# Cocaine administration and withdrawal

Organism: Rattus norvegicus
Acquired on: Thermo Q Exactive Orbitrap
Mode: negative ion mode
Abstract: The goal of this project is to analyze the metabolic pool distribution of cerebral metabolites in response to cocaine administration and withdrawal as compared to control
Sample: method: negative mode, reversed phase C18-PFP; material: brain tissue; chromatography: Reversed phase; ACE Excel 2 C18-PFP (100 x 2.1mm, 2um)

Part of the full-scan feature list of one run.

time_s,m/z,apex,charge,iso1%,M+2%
116,379.2,7.1e3,-,-,-
116,560.2,6.6e3,-,-,-
116,744.3,6.4e3,-,-,-
116,592.2,6.1e3,-,-,-
116,405.2,5.9e3,-,-,-
116,580.3,5.5e3,-,-,-
116,476.2,5.3e3,-,-,-
116,245.1,2.0e4,1,24,11
116,187.1,1.5e4,-,-,-
116,917.0,1.5e4,1,60,-
116,753.6,1.1e4,1,72,-
116,572.3,7.9e3,-,-,-
116,735.4,7.6e3,-,-,-
116,210.1,7.5e3,-,-,-
116,298.2,7.2e3,-,-,-
116,745.2,5.7e3,1,71,-
116,997.3,5.5e3,-,-,-
116,234.1,5.3e3,-,-,-
116,314.2,5.3e3,-,-,-
117,375.2,9.9e3,-,-,-
117,259.1,6.2e3,-,-,-
117,564.2,5.6e3,-,-,-
117,563.4,5.3e3,-,-,-
117,931.2,5.1e3,-,-,-
117,369.2,4.4e4,1,26,13
117,322.2,1.6e4,-,-,-
117,293.1,1.5e4,1,18,24
117,691.3,1.1e4,1,37,26
117,524.4,1.0e4,1,45,-
117,377.1,9.6e3,-,-,-
117,417.3,7.8e3,-,-,-
117,326.2,6.0e3,-,-,-
117,279.2,5.3e3,-,-,-
118,516.3,3.1e4,1,45,26
118,683.1,2.4e4,1,56,20
118,328.9,1.9e4,1,21,-
118,721.4,1.1e4,-,-,-
118,722.4,8.8e3,1,70,-
118,351.2,7.8e3,-,-,-
118,449.3,7.4e3,-,-,-
118,147.1,7.2e3,-,-,-
118,644.1,7.2e3,-,-,-
118,870.5,6.4e3,1,60,-
118,486.8,6.1e3,-,-,-
118,536.2,6.0e3,1,36,-
118,519.2,5.6e3,-,-,-
118,999.1,5.5e3,-,-,-
118,459.2,1.1e4,1,37,21
118,574.3,8.8e3,1,58,-
118,689.4,8.4e3,-,-,-
118,402.2,7.8e3,-,-,-
118,868.2,7.7e3,-,-,-
118,869.2,6.9e3,-,-,-
118,576.3,6.8e3,1,52,-
118,927.3,5.5e3,-,-,-
118,389.2,5.3e3,-,-,-
118,811.5,1.3e4,-,-,-
118,222.1,1.0e4,-,-,-
118,861.9,9.3e3,-,-,-
119,358.1,1.5e4,1,21,-
119,430.3,6.4e3,-,-,-
119,258.2,5.1e3,-,-,-
119,134.0,2.8e4,-,-,-
119,533.0,2.8e4,1,28,-
119,823.2,1.4e4,1,33,-
119,312.1,8.6e3,-,-,-
119,361.1,8.0e3,-,-,-
119,842.3,8.0e3,1,50,-
119,453.2,6.9e3,-,-,-
119,350.1,6.7e3,-,-,-
119,833.9,6.7e3,-,-,-
119,844.3,5.8e3,1,84,-
119,557.2,5.4e3,-,-,-
120,306.1,1.4e4,1,31,-
120,283.1,1.3e4,-,-,-
120,555.2,9.4e3,-,-,-
120,995.5,6.8e3,-,-,-
120,827.8,5.2e3,-,-,-
120,706.3,6.7e3,-,-,-
120,300.1,5.7e3,-,-,-
121,680.3,4.3e4,1,30,-
121,694.6,3.5e4,1,14,-
121,477.2,1.7e4,1,32,12
121,129.1,8.6e3,-,-,-
121,705.4,6.7e3,-,-,-
121,186.1,5.6e3,-,-,-
121,672.1,5.4e3,1,33,-
121,194.1,2.1e4,-,-,-
121,725.2,6.4e3,-,-,-
122,592.1,3.2e4,1,23,-
122,951.8,1.0e4,-,-,-
122,614.2,6.6e3,-,-,-
122,569.4,5.3e3,-,-,-
122,682.3,5.1e3,-,-,-
123,313.1,4.2e4,1,16,-
123,178.1,8.7e3,-,-,-
123,639.3,6.4e3,-,-,-
123,416.1,2.1e4,1,25,-
123,311.1,1.5e4,-,-,-
123,810.2,6.3e3,1,58,-
123,897.2,6.1e3,-,-,-
124,331.1,2.3e4,1,18,-
124,477.2,2.0e4,-,-,-
124,411.2,1.9e4,1,18,21
124,406.3,7.6e3,1,31,22
124,728.3,5.6e3,-,-,-
124,430.3,5.2e3,-,-,-
124,754.1,3.9e4,1,44,11
124,173.1,1.8e4,1,17,23
124,179.1,1.5e4,1,14,-
124,564.0,1.0e4,1,36,-
124,930.0,1.0e4,1,49,-
124,493.9,9.5e3,-,-,-
124,622.2,8.1e3,1,60,-
124,578.3,6.8e3,-,-,-
124,692.1,6.1e3,-,-,-
125,540.2,3.6e4,1,42,16
125,337.2,1.8e4,1,21,-
125,556.3,7.7e3,-,-,-
125,616.2,6.3e3,-,-,-
125,182.0,2.2e4,-,-,-
126,680.3,4.6e4,1,34,-
126,315.1,3.8e4,1,20,-
126,549.2,2.6e4,1,28,-
126,502.2,1.9e4,1,23,19
126,702.2,9.2e3,-,-,-
126,395.2,3.3e4,1,20,-
126,434.1,1.2e4,-,-,-
126,221.2,6.6e3,-,-,-
126,766.1,6.5e3,1,53,-
126,584.0,6.5e3,1,53,-
126,267.2,5.6e3,-,-,-
127,363.1,3.7e4,1,15,-
127,399.2,9.6e3,1,30,-
127,653.0,3.6e4,1,31,11
127,144.0,3.5e4,1,17,-
127,864.0,2.1e4,1,76,-
127,537.1,1.7e4,-,-,-
127,677.2,1.0e4,1,37,-
127,728.0,8.9e3,-,-,-
127,514.4,7.7e3,-,-,-
127,164.1,6.6e3,-,-,-
127,539.2,5.3e3,-,-,-
128,260.2,2.7e4,-,-,-
128,675.2,1.7e4,1,42,-
128,212.0,1.3e4,-,-,-
128,348.0,1.1e4,-,-,-
128,236.1,9.3e3,1,23,-
128,652.3,8.1e3,-,-,-
128,697.0,5.0e3,-,-,-
128,545.0,2.8e4,1,23,-
128,576.2,2.7e4,1,30,-
128,845.1,1.5e4,1,60,-
128,707.2,1.1e4,-,-,-
128,617.1,1.1e4,1,34,-
128,867.2,1.1e4,1,41,-
128,568.9,8.8e3,-,-,-
128,540.2,8.6e3,-,-,-
128,288.2,7.6e3,-,-,-
128,897.4,6.5e3,-,-,-
128,869.2,5.5e3,-,-,-
128,995.1,5.1e3,-,-,-
129,874.4,3.6e4,-,-,-
129,735.1,2.9e4,-,-,-
129,705.2,1.4e4,1,46,-
129,378.1,1.1e4,-,-,-
129,558.0,1.1e4,-,-,-
129,898.2,6.1e3,1,52,-
129,755.3,5.6e3,-,-,-
129,833.1,5.5e3,-,-,-
129,372.2,1.8e4,1,34,-
129,401.8,1.1e4,-,-,-
129,773.0,9.8e3,1,53,-
129,772.2,9.3e3,-,-,-
129,645.8,6.7e3,-,-,-
129,935.0,6.4e3,1,60,-
130,194.2,5.3e4,1,13,-
130,943.9,4.6e4,1,73,-
130,587.3,1.6e4,-,-,-
130,737.4,1.4e4,-,-,-
130,394.1,1.1e4,-,-,-
130,959.6,1.1e4,-,-,-
130,454.1,1.1e4,-,-,-
130,758.4,9.7e3,-,-,-
130,598.1,8.3e3,-,-,-
130,748.4,7.1e3,-,-,-
130,716.7,6.7e3,-,-,-
130,371.2,6.6e3,-,-,-
130,744.1,6.2e3,-,-,-
130,966.0,6.2e3,-,-,-
130,795.9,5.3e4,1,50,-
130,395.2,4.7e4,1,36,13
130,751.9,3.9e4,1,34,10
130,798.1,2.4e4,1,36,-
130,392.1,2.1e4,1,39,-
130,727.1,1.7e4,-,-,-
130,794.9,9.7e3,-,-,-
130,607.3,6.6e3,-,-,-
130,608.4,6.3e3,-,-,-
130,812.0,6.3e3,-,-,-
130,960.2,5.8e3,-,-,-
130,522.2,1.9e4,1,38,-
130,686.2,1.8e4,1,27,-
130,604.0,1.6e4,-,-,-
130,604.9,1.2e4,-,-,-
130,989.3,5.9e3,-,-,-
130,688.1,5.7e3,-,-,-
130,456.3,5.6e3,-,-,-
130,921.6,5.5e3,-,-,-
130,379.2,5.4e3,-,-,-
130,306.3,5.4e3,-,-,-
130,998.4,5.1e3,-,-,-
131,573.1,5.4e4,-,-,-
131,439.3,4.8e4,1,36,5
131,647.3,3.0e4,-,-,-
131,731.2,2.9e4,-,-,-
131,879.5,1.9e4,-,-,-
131,575.9,1.7e4,-,-,-
131,588.2,1.6e4,1,60,-
131,275.2,1.6e4,1,23,-
131,646.4,1.4e4,-,-,-
131,438.1,1.3e4,-,-,-
131,596.1,1.3e4,-,-,-
131,625.2,1.3e4,-,-,-
131,559.3,1.2e4,1,31,-
131,806.0,1.1e4,-,-,-
131,878.4,9.7e3,-,-,-
131,562.9,9.5e3,-,-,-
131,778.9,9.3e3,-,-,-
131,858.1,8.6e3,-,-,-
131,455.2,7.7e3,-,-,-
131,579.2,6.4e3,-,-,-
131,620.2,6.0e3,-,-,-
131,315.3,5.9e3,-,-,-
131,954.0,5.4e3,-,-,-
131,559.7,5.1e4,1,26,-
131,548.5,4.8e4,-,-,-
131,434.3,3.5e4,1,33,-
131,642.4,2.9e4,-,-,-
131,854.2,2.0e4,-,-,-
131,206.1,1.2e4,-,-,-
131,850.3,1.1e4,-,-,-
131,711.1,9.2e3,-,-,-
131,697.0,8.7e3,-,-,-
131,665.3,7.7e3,-,-,-
131,485.3,7.5e3,-,-,-
131,314.2,7.3e3,-,-,-
131,593.3,6.8e3,-,-,-
131,846.6,6.6e3,1,62,-
131,287.2,6.4e3,-,-,-
131,793.3,6.4e3,-,-,-
131,853.2,6.4e3,-,-,-
131,664.1,6.0e3,-,-,-
132,551.2,3.4e4,-,-,-
132,844.2,3.2e4,1,28,-
132,500.4,2.9e4,1,44,-
132,340.1,2.7e4,1,36,16
132,705.8,2.3e4,-,-,-
132,640.4,2.1e4,1,46,-
132,637.3,1.6e4,-,-,-
132,349.2,1.5e4,1,23,-
132,384.1,1.0e4,-,-,-
132,610.1,9.4e3,-,-,-
132,667.2,8.4e3,1,58,-
132,302.4,8.0e3,-,-,-
132,883.9,6.9e3,-,-,-
132,733.2,6.7e3,-,-,-
132,325.5,6.3e3,-,-,-
132,376.1,6.1e3,1,41,-
132,742.6,5.9e3,-,-,-
132,619.1,5.8e3,-,-,-
132,774.6,5.7e3,-,-,-
132,987.3,5.5e3,-,-,-
132,516.2,5.4e3,-,-,-
132,911.9,5.4e3,-,-,-
132,978.3,5.3e3,-,-,-
132,361.2,5.1e3,-,-,-
132,630.8,4.5e4,-,-,-
132,301.0,2.0e4,1,33,19
132,339.4,1.7e4,-,-,-
132,249.0,1.6e4,-,-,-
132,864.3,9.9e3,1,69,-
132,655.1,8.2e3,-,-,-
132,316.2,7.6e3,-,-,-
132,869.4,6.8e3,-,-,-
132,661.3,6.5e3,-,-,-
132,463.1,6.5e3,-,-,-
132,405.4,6.3e3,-,-,-
132,881.2,6.1e3,-,-,-
132,769.3,5.8e3,-,-,-
132,800.1,5.7e3,1,44,-
132,903.2,5.6e3,-,-,-
132,839.2,5.2e4,1,69,15
132,518.2,5.0e4,1,25,23
132,859.2,2.8e4,1,62,-
132,724.1,2.3e4,1,42,-
132,178.1,2.2e4,-,-,-
132,861.3,1.8e4,1,33,24
132,562.1,1.6e4,-,-,-
132,458.2,1.1e4,1,40,-
132,680.3,9.2e3,1,39,-
132,973.9,8.4e3,1,57,-
132,673.2,7.0e3,-,-,-
132,281.2,6.5e3,-,-,-
132,592.3,6.0e3,-,-,-
132,891.5,5.8e3,1,65,-
132,250.2,5.6e3,-,-,-
132,621.4,5.4e3,-,-,-
132,336.2,5.3e3,-,-,-
133,241.2,4.0e4,1,13,11
133,260.1,3.1e4,1,15,-
133,258.1,2.7e4,1,30,-
133,653.2,2.0e4,-,-,-
133,420.2,1.5e4,1,37,-
133,538.1,1.1e4,-,-,-
133,694.2,9.9e3,-,-,-
133,926.4,9.3e3,-,-,-
133,527.2,7.8e3,1,37,-
133,197.1,7.2e3,-,-,-
133,732.2,7.1e3,-,-,-
133,948.2,6.5e3,-,-,-
133,877.4,6.4e3,-,-,-
133,668.5,6.1e3,-,-,-
133,880.2,5.4e3,-,-,-
133,552.2,2.9e4,1,30,-
133,728.4,7.0e3,1,73,-
134,297.1,3.0e4,1,17,-
134,830.0,2.4e4,-,-,-
134,288.1,1.3e4,-,-,-
134,654.0,2.4e4,-,-,-
134,656.1,6.2e3,-,-,-
135,735.1,1.3e4,1,39,-
135,396.2,1.2e4,1,43,-
135,651.1,1.1e4,1,38,-
135,737.3,1.1e4,1,41,-
135,194.1,8.9e3,-,-,-
135,582.2,8.8e3,-,-,-
135,378.2,8.6e3,-,-,-
135,833.0,6.9e3,1,38,-
135,454.3,5.4e3,-,-,-
135,416.2,3.3e4,1,30,-
135,712.2,2.2e4,-,-,-
135,227.1,1.0e4,-,-,-
135,279.3,1.0e4,-,-,-
135,584.2,7.6e3,1,61,-
135,392.1,6.9e3,-,-,-
135,720.1,6.8e3,-,-,-
136,732.7,6.2e3,1,49,-
136,739.2,5.2e3,-,-,-
136,358.1,3.0e4,1,27,-
136,367.1,1.3e4,-,-,-
136,717.0,1.1e4,-,-,-
136,380.1,8.9e3,1,27,-
136,919.6,5.5e3,-,-,-
136,783.1,5.4e3,-,-,-
136,782.4,5.1e3,-,-,-
137,608.0,2.1e4,-,-,-
137,455.2,1.9e4,1,26,-
137,772.2,7.0e3,-,-,-
137,606.1,6.9e3,-,-,-
137,607.3,6.6e3,-,-,-
137,477.2,5.9e3,-,-,-
137,499.1,4.9e4,1,29,7
137,282.2,1.3e4,-,-,-
137,271.1,8.5e3,-,-,-
137,411.2,7.9e3,-,-,-
137,521.3,7.5e3,-,-,-
137,592.2,5.5e3,-,-,-
137,921.2,5.3e3,-,-,-
138,423.1,3.7e4,1,21,11
138,784.2,2.3e4,1,40,-
138,192.1,1.1e4,-,-,-
138,806.1,6.4e3,1,52,-
138,450.2,1.4e4,1,25,20
138,176.1,6.6e3,-,-,-
138,728.3,3.0e4,-,-,-
138,639.4,5.5e3,-,-,-
138,269.2,5.2e3,-,-,-
138,384.3,5.1e3,1,37,-
139,815.7,1.1e4,-,-,-
139,188.1,5.5e3,-,-,-
140,550.4,8.4e3,-,-,-
140,299.1,8.4e3,-,-,-
140,287.0,7.3e3,-,-,-
140,398.1,9.8e3,-,-,-
140,376.2,6.8e3,1,33,-
140,633.4,5.9e3,-,-,-
140,657.9,5.5e3,-,-,-
140,696.3,5.3e3,-,-,-
141,258.2,2.4e4,1,18,-
141,233.1,1.2e4,-,-,-
141,617.1,5.7e3,-,-,-
141,715.1,1.0e4,-,-,-
142,477.2,2.6e4,1,34,-
142,971.5,6.5e3,-,-,-
143,122.0,4.2e4,1,8,-
143,394.2,6.5e3,1,33,-
143,718.5,6.1e3,-,-,-
143,422.2,5.8e3,-,-,-
143,389.1,5.1e4,1,18,11
